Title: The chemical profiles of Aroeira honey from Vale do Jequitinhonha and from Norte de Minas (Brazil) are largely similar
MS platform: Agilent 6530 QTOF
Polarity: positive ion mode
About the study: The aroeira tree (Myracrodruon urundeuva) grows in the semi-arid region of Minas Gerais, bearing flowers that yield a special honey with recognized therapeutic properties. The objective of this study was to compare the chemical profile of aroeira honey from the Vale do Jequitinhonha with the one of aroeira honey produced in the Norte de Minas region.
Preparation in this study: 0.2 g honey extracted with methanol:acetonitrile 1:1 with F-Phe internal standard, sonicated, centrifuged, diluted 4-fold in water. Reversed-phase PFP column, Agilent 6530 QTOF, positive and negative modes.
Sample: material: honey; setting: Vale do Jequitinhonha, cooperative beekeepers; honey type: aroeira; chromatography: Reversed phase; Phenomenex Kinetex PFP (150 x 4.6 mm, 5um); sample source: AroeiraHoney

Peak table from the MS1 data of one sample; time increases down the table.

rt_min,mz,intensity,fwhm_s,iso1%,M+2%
8.87,607.110,2.3e3,4,-,-
8.87,431.068,2.2e3,3,-,-
8.87,369.082,2.0e3,4,-,-
8.87,193.017,1.9e3,4,-,-
8.87,253.029,1.9e3,4,-,-
8.87,105.034,1.7e3,13,-,-
8.87,401.033,1.7e3,5,-,-
8.87,207.032,1.6e3,8,-,-
8.87,629.091,1.6e3,3,-,-
8.87,393.298,1.4e3,18,-,-
8.87,143.047,1.2e3,6,-,-
8.87,316.999,1.1e3,3,-,-
8.87,210.961,1.1e3,4,-,-
8.87,148.038,1.1e3,3,-,-
8.87,192.993,1.0e3,4,-,-
8.87,583.131,1.0e3,4,-,-
8.87,243.941,1.0e3,16,-,-
8.87,284.999,1.0e3,6,-,-
8.88,208.990,3.9e3,5,-,-
8.88,425.052,3.4e3,4,-,-
8.88,135.045,3.2e3,7,-,-
8.88,264.981,2.9e3,6,-,-
8.88,159.042,2.8e3,5,-,-
8.88,236.985,2.6e3,5,-,-
8.88,334.106,1.8e3,5,-,-
8.88,147.983,1.8e3,4,-,-
8.88,105.038,1.6e3,6,-,-
8.88,538.140,1.3e3,3,-,-
8.88,681.224,1.3e3,4,-,-
8.88,401.076,1.2e3,5,-,-
8.88,536.239,1.1e3,4,-,-
8.88,102.507,1.0e3,6,-,-
8.88,122.064,9.9e2,4,-,-
8.88,290.161,9.8e2,6,-,-
8.89,273.115,1.9e3,4,-,-
8.89,455.153,1.7e3,7,-,-
8.89,223.002,1.7e3,5,-,-
8.89,119.049,1.5e3,6,-,-
8.89,389.171,1.4e3,4,-,-
8.89,321.093,1.3e3,5,-,-
